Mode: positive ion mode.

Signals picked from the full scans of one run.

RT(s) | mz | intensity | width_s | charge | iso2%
943 | 607.557 | 3.7e1 | 13 | - | -
943 | 577.509 | 3.3e1 | 5 | - | -
943 | 115.969 | 2.8e1 | 9 | - | -
943 | 500.492 | 1.7e1 | 16 | - | -
943 | 603.375 | 1.3e1 | 5 | - | -
944 | 620.560 | 6.3e1 | 3 | - | -
944 | 602.528 | 6.0e1 | 10 | - | -
944 | 112.519 | 4.3e1 | 6 | - | -
944 | 619.561 | 3.4e1 | 6 | - | -
944 | 573.345 | 2.5e1 | 6 | - | -
944 | 675.626 | 1.9e1 | 9 | - | -
944 | 534.462 | 3.9e1 | 5 | - | -
944 | 498.469 | 3.1e1 | 5 | - | -
944 | 649.597 | 3.0e1 | 4 | - | -
944 | 692.646 | 2.9e1 | 7 | - | -
944 | 575.492 | 2.7e1 | 5 | - | -
944 | 651.617 | 2.4e1 | 10 | - | -
944 | 933.558 | 2.3e1 | 4 | - | -
944 | 715.161 | 1.6e1 | 3 | - | -
944 | 137.974 | 1.3e1 | 4 | - | -
945 | 186.975 | 4.9e1 | 9 | - | -
945 | 586.493 | 4.5e1 | 9 | 1 | -
945 | 630.563 | 3.9e1 | 4 | - | -
945 | 686.613 | 2.7e1 | 7 | - | -
945 | 146.984 | 2.6e1 | 4 | - | -
945 | 698.618 | 1.6e1 | 5 | - | -
945 | 606.562 | 7.2e1 | 5 | - | -
945 | 524.485 | 7.1e1 | 20 | - | -
945 | 608.563 | 6.5e1 | 9 | - | -
945 | 522.468 | 5.8e1 | 20 | - | -
945 | 650.599 | 5.5e1 | 3 | - | -
945 | 624.611 | 4.5e1 | 8 | - | -
945 | 577.518 | 3.7e1 | 5 | - | -
945 | 555.524 | 3.4e1 | 6 | - | -
945 | 541.514 | 3.2e1 | 4 | - | -
945 | 600.367 | 3.1e1 | 4 | - | -
945 | 670.558 | 2.5e1 | 9 | - | -
945 | 544.446 | 1.7e1 | 7 | - | -
946 | 496.460 | 4.3e1 | 7 | - | -
946 | 621.576 | 3.6e1 | 16 | - | -
946 | 595.559 | 3.5e1 | 6 | - | -
946 | 589.509 | 3.2e1 | 11 | - | -
946 | 663.617 | 3.1e1 | 13 | - | -
946 | 647.564 | 2.4e1 | 4 | - | -
946 | 576.508 | 6.8e1 | 9 | - | -
946 | 638.605 | 4.1e1 | 4 | - | -
946 | 649.602 | 3.7e1 | 9 | - | -
946 | 625.592 | 2.4e1 | 7 | - | -
946 | 549.474 | 2.4e1 | 5 | - | -
946 | 559.468 | 1.8e1 | 7 | - | -
947 | 975.490 | 5.0e1 | 5 | - | -
947 | 565.513 | 4.1e1 | 4 | - | -
947 | 186.980 | 3.8e1 | 3 | - | -
947 | 356.168 | 2.4e1 | 4 | - | -
947 | 528.506 | 2.2e1 | 4 | - | -
947 | 607.385 | 7.3e1 | 3 | - | -
947 | 538.495 | 7.2e1 | 13 | - | -
947 | 562.492 | 6.8e1 | 7 | - | -
947 | 354.182 | 6.8e1 | 4 | - | -
947 | 568.534 | 6.6e1 | 7 | - | -
947 | 582.554 | 6.0e1 | 16 | - | -
947 | 636.594 | 5.5e1 | 5 | - | -
947 | 813.435 | 4.8e1 | 3 | - | -
947 | 577.503 | 4.4e1 | 4 | - | -
947 | 575.505 | 3.5e1 | 3 | - | -
947 | 553.361 | 3.4e1 | 5 | - | -
947 | 617.524 | 2.9e1 | 6 | - | -
947 | 514.488 | 2.8e1 | 6 | - | -
947 | 399.190 | 2.8e1 | 4 | - | -
947 | 680.641 | 2.5e1 | 4 | - | -
947 | 570.575 | 2.1e1 | 4 | - | -
947 | 611.587 | 1.9e1 | 5 | - | -
948 | 554.525 | 7.4e1 | 18 | - | -
948 | 975.472 | 4.4e1 | 5 | - | -
948 | 352.182 | 3.7e1 | 4 | - | -
948 | 631.539 | 3.0e1 | 7 | - | -
948 | 571.548 | 1.6e1 | 4 | - | -
948 | 1167.577 | 1.5e1 | 4 | - | -
948 | 352.176 | 3.1e1 | 5 | - | -
948 | 528.519 | 2.8e1 | 6 | - | -
948 | 657.571 | 1.7e1 | 5 | - | -
949 | 536.477 | 5.8e1 | 6 | - | -
949 | 522.468 | 5.3e1 | 21 | - | -
949 | 529.346 | 4.5e1 | 4 | - | -
949 | 690.638 | 4.1e1 | 16 | - | -
949 | 605.532 | 3.9e1 | 4 | - | -
949 | 633.580 | 2.8e1 | 3 | - | -
949 | 583.555 | 2.7e1 | 5 | - | -
949 | 561.477 | 2.6e1 | 17 | - | -
949 | 521.445 | 1.9e1 | 4 | - | -
949 | 596.564 | 6.5e1 | 11 | - | -
949 | 650.611 | 5.6e1 | 6 | - | -
949 | 610.588 | 5.1e1 | 8 | - | -
949 | 579.528 | 4.2e1 | 3 | - | -
949 | 647.595 | 2.5e1 | 4 | - | -
949 | 511.472 | 2.0e1 | 5 | - | -
949 | 681.617 | 1.5e1 | 3 | - | -
950 | 427.273 | 3.0e1 | 10 | - | -
950 | 677.617 | 2.7e1 | 7 | - | -
950 | 601.501 | 2.4e1 | 7 | - | -
950 | 273.157 | 1.8e1 | 4 | - | -
950 | 554.532 | 7.3e1 | 8 | - | -
950 | 243.880 | 4.1e1 | 10 | - | -
950 | 644.575 | 4.1e1 | 9 | - | -
950 | 621.386 | 1.8e1 | 5 | - | -
950 | 497.470 | 1.4e1 | 4 | - | -
951 | 604.544 | 6.8e1 | 4 | - | -
951 | 540.514 | 6.5e1 | 10 | 1 | -
951 | 562.500 | 6.3e1 | 9 | - | -
951 | 524.480 | 5.9e1 | 7 | - | -
951 | 593.538 | 3.9e1 | 7 | - | -
951 | 667.627 | 1.8e1 | 9 | - | -
951 | 615.526 | 1.7e1 | 3 | - | -
951 | 655.555 | 1.5e1 | 5 | - | -
951 | 660.597 | 4.8e1 | 12 | 1 | -
951 | 630.553 | 4.7e1 | 5 | - | -
951 | 141.963 | 4.6e1 | 5 | - | -
951 | 553.511 | 4.3e1 | 8 | - | -
951 | 146.983 | 3.8e1 | 9 | - | -
951 | 609.591 | 2.5e1 | 4 | - | -
951 | 627.535 | 2.1e1 | 5 | - | -
952 | 144.985 | 6.7e1 | 17 | - | -
952 | 494.441 | 3.4e1 | 10 | - | -
952 | 716.622 | 2.1e1 | 6 | - | -
952 | 115.966 | 2.1e1 | 4 | - | -
952 | 103.963 | 2.0e1 | 14 | - | -
952 | 634.580 | 5.8e1 | 5 | - | -
952 | 498.476 | 3.3e1 | 11 | - | -
952 | 553.521 | 3.3e1 | 10 | - | -
952 | 586.503 | 2.8e1 | 3 | - | -
952 | 145.959 | 2.8e1 | 5 | - | -
952 | 494.428 | 2.7e1 | 5 | - | -
952 | 626.623 | 1.9e1 | 5 | - | -
952 | 598.590 | 1.7e1 | 5 | - | -
953 | 485.316 | 5.1e1 | 5 | - | -
953 | 534.466 | 4.5e1 | 14 | - | -
953 | 619.553 | 3.9e1 | 9 | - | -
953 | 569.550 | 2.8e1 | 5 | - | -
953 | 682.571 | 2.6e1 | 4 | - | -
953 | 544.446 | 2.3e1 | 3 | - | -
953 | 509.454 | 2.2e1 | 4 | - | -
953 | 136.023 | 1.5e1 | 5 | - | -
953 | 624.601 | 5.4e1 | 14 | - | -
953 | 628.543 | 4.2e1 | 10 | - | -
953 | 583.559 | 4.1e1 | 4 | - | -
953 | 546.471 | 3.6e1 | 11 | - | -
953 | 570.557 | 2.8e1 | 7 | - | -
953 | 631.562 | 2.5e1 | 6 | - | -
953 | 482.440 | 2.4e1 | 9 | - | -
953 | 603.370 | 1.4e1 | 5 | - | -
954 | 574.490 | 5.7e1 | 19 | - | -
954 | 567.526 | 4.7e1 | 8 | - | -
954 | 556.541 | 3.0e1 | 7 | - | -
954 | 586.492 | 3.8e1 | 4 | - | -
954 | 555.534 | 3.5e1 | 6 | - | -
954 | 563.496 | 3.3e1 | 5 | - | -
954 | 738.430 | 2.9e1 | 5 | - | -
954 | 532.441 | 2.4e1 | 6 | - | -
954 | 691.644 | 2.0e1 | 8 | - | -
954 | 102.132 | 1.9e1 | 8 | - | -
954 | 533.444 | 1.8e1 | 5 | - | -
955 | 550.503 | 6.9e1 | 4 | - | -
955 | 636.596 | 6.4e1 | 4 | - | -
955 | 737.417 | 6.3e1 | 5 | - | -
955 | 510.467 | 4.8e1 | 18 | - | -
955 | 674.605 | 4.4e1 | 25 | - | -
955 | 688.628 | 4.2e1 | 5 | - | -
955 | 496.450 | 3.3e1 | 7 | - | -
955 | 782.518 | 2.9e1 | 5 | - | -
955 | 689.617 | 2.5e1 | 10 | - | -
955 | 588.502 | 5.8e1 | 16 | - | -
955 | 617.540 | 3.1e1 | 18 | - | -
955 | 338.333 | 2.7e1 | 7 | - | -
955 | 629.530 | 2.2e1 | 11 | - | -
955 | 484.465 | 2.0e1 | 3 | - | -
955 | 514.494 | 1.6e1 | 7 | - | -
956 | 650.617 | 4.5e1 | 5 | - | -
956 | 569.539 | 4.4e1 | 7 | - | -
956 | 611.440 | 3.5e1 | 5 | - | -
956 | 186.977 | 3.3e1 | 6 | - | -
956 | 700.607 | 3.1e1 | 8 | - | -
956 | 575.492 | 3.1e1 | 8 | - | -
956 | 223.991 | 2.5e1 | 3 | - | -
956 | 442.286 | 2.4e1 | 9 | - | -
956 | 624.593 | 5.7e1 | 3 | - | -
956 | 621.577 | 3.7e1 | 5 | - | -
956 | 678.630 | 3.4e1 | 8 | - | -
956 | 647.583 | 3.3e1 | 8 | - | -
956 | 525.485 | 3.1e1 | 4 | - | -
956 | 679.658 | 2.3e1 | 3 | - | -
956 | 215.124 | 1.7e1 | 4 | - | -
956 | 927.163 | 1.5e1 | 3 | - | -
957 | 520.449 | 3.8e1 | 5 | - | -
957 | 686.602 | 3.1e1 | 8 | - | -
957 | 541.519 | 2.3e1 | 7 | - | -
957 | 273.158 | 2.2e1 | 6 | - | -
957 | 664.615 | 5.6e1 | 9 | - | -
957 | 562.496 | 5.1e1 | 4 | - | -
957 | 652.632 | 4.5e1 | 7 | - | -
957 | 579.529 | 4.3e1 | 6 | - | -
